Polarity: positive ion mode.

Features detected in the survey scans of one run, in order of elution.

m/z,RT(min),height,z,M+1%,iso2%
99.513,6.97,8.8e3,-,-,-
91.505,6.97,8.7e3,-,-,-
225.911,6.97,8.4e3,-,-,-
115.963,6.97,6.8e3,-,-,-
185.115,6.97,5.1e3,-,-,-
627.533,6.97,4.8e3,1,41,-
603.532,6.97,4.8e3,1,43,-
90.508,6.98,2.2e4,-,-,-
140.998,6.98,1.2e4,-,-,-
343.288,6.98,5.7e3,2,53,-
413.268,6.98,4.6e3,-,-,-
125.085,6.98,6.0e3,-,-,-
229.143,6.98,3.9e3,-,-,-
412.777,6.98,3.9e3,-,-,-
149.081,6.98,3.7e3,-,-,-
508.340,6.99,7.8e3,1,24,-
426.215,7.00,1.4e4,-,-,-
628.382,7.00,8.6e3,1,24,26
441.185,7.00,4.8e3,-,-,-
808.582,7.00,2.9e4,1,42,-
780.550,7.00,2.1e4,1,35,-
572.367,7.00,1.5e4,-,-,-
804.549,7.00,8.7e3,-,-,-
806.562,7.00,7.6e3,1,23,-
516.346,7.00,7.0e3,1,23,-
448.289,7.00,5.9e3,-,-,-
867.542,7.00,5.5e3,-,-,-
832.577,7.00,5.5e3,-,-,-
605.248,7.00,3.5e3,-,-,-
666.474,7.00,3.3e3,-,-,-
338.342,7.01,9.5e3,-,-,-
151.035,7.01,7.4e3,-,-,-
566.277,7.02,3.1e4,1,27,-
550.387,7.02,2.1e4,1,27,-
302.615,7.02,7.4e3,-,-,-
583.267,7.02,7.2e3,1,25,-
588.256,7.02,6.8e3,-,-,-
495.236,7.02,4.4e3,-,-,-
620.191,7.02,3.8e3,1,39,66
542.265,7.02,3.5e3,-,-,-
760.929,7.02,2.1e4,2,81,-
518.256,7.02,2.0e4,-,-,-
520.773,7.02,1.6e4,-,-,-
529.255,7.02,1.2e4,2,47,-
512.284,7.02,1.1e4,2,76,-
252.649,7.02,8.3e3,2,40,-
769.915,7.02,6.8e3,2,65,-
501.527,7.02,6.3e3,-,-,-
752.939,7.02,6.1e3,2,100,-
579.272,7.02,5.3e3,-,-,-
489.361,7.02,5.3e3,-,-,-
367.181,7.02,5.3e3,-,-,-
994.104,7.02,5.0e3,1,35,-
577.246,7.02,4.4e3,-,-,-
762.601,7.02,3.3e3,-,-,-
482.946,7.03,2.9e4,-,-,-
421.271,7.03,2.0e4,1,20,-
261.650,7.03,1.8e4,-,-,-
500.244,7.03,1.5e4,-,-,-
485.152,7.03,1.4e4,-,-,-
290.140,7.03,1.3e4,-,-,-
958.539,7.03,1.1e4,1,45,-
940.531,7.03,1.1e4,1,44,29
487.905,7.03,9.4e3,-,-,-
464.703,7.03,8.4e3,-,-,-
271.980,7.03,8.3e3,-,-,-
443.251,7.03,6.8e3,-,-,-
459.218,7.03,6.3e3,1,23,-
503.290,7.03,6.3e3,2,32,-
341.639,7.03,5.1e3,-,-,-
486.776,7.03,9.9e3,-,-,-
484.107,7.03,7.2e3,-,-,-
281.154,7.03,5.2e3,-,-,-
270.625,7.03,5.1e3,-,-,-
262.637,7.03,5.0e3,2,36,-
773.963,7.04,5.2e3,2,82,-
781.951,7.05,1.2e4,2,75,-
491.795,7.05,7.6e3,2,58,-
159.947,7.05,3.4e3,-,-,-
531.308,7.05,2.8e4,2,56,-
500.799,7.05,1.1e4,-,-,-
522.556,7.05,9.1e3,-,-,-
533.306,7.05,9.0e3,1,34,-
177.957,7.05,5.8e3,-,-,-
289.647,7.05,3.8e3,-,-,-
184.073,7.06,2.6e4,-,-,-
528.918,7.06,2.2e4,-,-,-
530.374,7.06,2.0e4,-,-,-
273.674,7.06,1.5e4,2,41,-
532.808,7.06,5.5e3,1,49,-
550.286,7.06,3.8e3,-,-,-
688.521,7.06,3.6e3,1,35,-
811.958,7.06,3.4e3,2,74,-
274.673,7.06,3.3e3,-,-,-
294.188,7.06,2.0e4,2,47,-
794.989,7.06,9.7e3,2,91,-
312.160,7.06,6.0e3,2,36,-
375.552,7.06,4.2e3,3,64,-
510.769,7.06,4.1e3,2,53,-
282.673,7.07,3.4e4,-,-,-
